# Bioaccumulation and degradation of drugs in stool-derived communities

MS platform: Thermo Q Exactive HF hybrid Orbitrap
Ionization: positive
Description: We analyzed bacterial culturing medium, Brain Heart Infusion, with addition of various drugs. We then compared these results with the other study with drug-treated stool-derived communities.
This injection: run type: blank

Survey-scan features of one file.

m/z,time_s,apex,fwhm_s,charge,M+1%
277.0696,179,1.2e5,3,-,-
213.2074,179,3.8e5,6,-,-
218.1492,179,3.7e5,3,-,-
257.0881,179,2.5e5,2,-,-
641.8220,179,2.2e5,1,-,-
337.1718,179,2.1e5,5,-,-
243.1090,179,2.0e5,4,-,-
390.7040,179,1.3e5,5,-,-
284.1352,179,1.3e5,3,-,-
285.1193,179,7.5e4,3,-,-
576.3017,179,5.3e5,3,2,58
232.1404,179,2.6e5,4,-,-
304.1615,179,2.5e5,3,-,-
248.1605,179,2.0e5,3,-,-
276.1662,179,1.6e5,3,-,-
222.6556,179,8.0e4,2,-,-
338.8471,179,5.1e4,3,-,-
380.2346,179,4.5e4,4,-,-
219.1743,179,4.1e4,6,-,-
139.9879,180,6.3e5,4,-,-
236.9569,180,3.4e5,4,-,-
140.9959,180,2.9e5,3,-,-
143.9590,180,2.3e5,5,-,-
141.9834,180,2.1e5,3,-,-
238.9523,180,1.6e5,3,-,-
263.9179,180,1.3e5,3,-,-
226.0121,180,1.1e5,3,-,-
145.9546,180,1.1e5,3,-,-
160.9856,180,9.5e4,4,-,-
188.9785,180,9.3e4,3,-,-
201.9758,180,8.7e4,3,-,-
262.9069,180,5.9e4,4,-,-
213.1598,180,5.7e4,10,-,-
228.0078,180,5.7e4,5,-,-
240.9025,180,5.6e4,3,-,-
80.1314,180,4.1e4,7,-,-
90.9770,180,1.3e5,6,-,-
142.9912,180,1.2e5,3,-,-
196.1780,180,8.6e4,4,-,-
161.9696,180,7.9e4,4,-,-
